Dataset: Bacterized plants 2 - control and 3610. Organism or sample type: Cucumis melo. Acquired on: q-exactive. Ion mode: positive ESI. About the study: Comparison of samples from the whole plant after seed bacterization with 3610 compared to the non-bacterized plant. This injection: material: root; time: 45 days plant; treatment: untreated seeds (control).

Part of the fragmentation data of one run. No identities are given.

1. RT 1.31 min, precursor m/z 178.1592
(178.1590 999)
(172.9529 24)
(149.9856 24)
(135.1039 16)
(133.9312 14)
(119.0491 170)
(109.8777 12)
(91.0541 78)
(88.0216 65)

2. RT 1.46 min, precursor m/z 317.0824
(317.0811 726)
(291.1010 189)
(274.0746 56)
(273.0919 71)
(266.0680 85)
(248.0590 71)
(217.1268 65)
(216.1246 69)
(203.0345 249)
(185.0410 64)
(185.0234 51)
(168.0170 41)
(160.0280 578)
(142.0176 999)
(133.0651 92)
(124.0072 173)

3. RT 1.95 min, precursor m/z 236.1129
(159.0653 999)

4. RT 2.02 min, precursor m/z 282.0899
(282.0897 999)
(214.1167 94)
(207.0427 487)
(206.0391 568)
(205.0459 15)
(159.0103 212)
(158.0069 268)
(154.1017 12)
(125.0906 260)
(124.0871 347)
(122.0707 14)
(109.0477 128)
(108.0443 157)
(93.0525 14)
(92.0495 26)
(81.0448 13)

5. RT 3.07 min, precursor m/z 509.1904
(463.1853 999)
(400.4024 13)
(349.1535 475)
(331.1427 323)
(237.0284 87)
(219.0178 195)
(201.0064 18)
(189.0071 15)
(177.0078 25)
(170.9971 16)
(162.9904 19)
(158.9970 31)
(143.0018 60)
(140.9866 16)
(116.9861 15)
(110.9756 14)
(98.9754 66)

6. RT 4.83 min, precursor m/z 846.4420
(415.2115 210)
(281.1383 49)
(147.0653 29)
(135.0804 285)
(133.0648 15)
(129.0547 30)
(119.0855 999)
(111.0441 13)
(107.0857 44)
(91.0541 21)

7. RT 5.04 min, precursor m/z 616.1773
(616.1768 999)
(557.1625 416)
(498.1502 101)
(469.3589 22)
(457.3604 25)

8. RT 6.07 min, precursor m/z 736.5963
(678.0314 16)
(606.4839 29)
(493.4030 20)
(475.3904 185)
(447.3963 143)
(401.4552 17)
(304.2633 77)
(245.1865 417)
(245.1631 23)
(227.1761 76)
(200.1642 27)
(199.1810 119)
(155.1171 17)
(132.1018 61)
(128.9548 15)
(104.9530 16)
(86.0966 999)
(79.0547 17)

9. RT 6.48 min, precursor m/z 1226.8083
(913.3065 25)
(731.2786 23)
(576.0933 24)
(559.5342 22)
(534.8829 21)
(300.0666 22)
(293.2079 25)
(293.1748 523)
(259.1686 41)
(237.1124 999)
(219.1750 373)
(219.1027 24)
(209.1174 358)
(191.1067 78)
(181.0499 110)
(163.1119 20)
(153.0546 22)
(112.1018 20)

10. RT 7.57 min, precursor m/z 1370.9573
(1204.3011 18)
(894.9167 16)
(708.5063 19)
(663.4537 528)
(607.3915 436)
(579.1298 15)
(551.3287 547)
(495.2658 999)
(439.2030 482)
(427.3492 17)
(383.1411 180)
(86.0902 12)

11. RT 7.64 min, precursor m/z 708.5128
(663.4540 362)
(663.3404 14)
(607.3916 487)
(596.4730 64)
(574.4934 12)
(551.3289 526)
(495.2661 999)
(439.2038 627)
(383.1411 408)
(327.0782 162)
(134.9819 63)
(81.0701 13)

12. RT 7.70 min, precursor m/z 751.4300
(751.4293 999)
(473.2035 247)
(451.2240 119)
(383.0457 22)
(323.1956 353)
(269.8886 19)
(196.9947 44)
(156.9638 228)
(138.8191 20)
(124.9375 39)
(80.9630 17)

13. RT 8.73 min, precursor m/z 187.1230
(187.1239 999)
(181.9514 72)
(163.9402 133)
(146.9611 94)
(128.9507 105)
(123.9454 78)
(118.9433 62)
(116.9520 111)
(105.9348 79)
(90.9478 71)
(88.0217 999)
(83.0856 114)
(76.9253 60)

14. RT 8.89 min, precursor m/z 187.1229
(187.1228 999)
(164.0137 23)
(163.9404 111)
(134.9623 46)
(128.9505 29)
(123.9450 39)
(116.9517 51)
(90.9474 26)
(88.0217 398)
(83.0856 44)
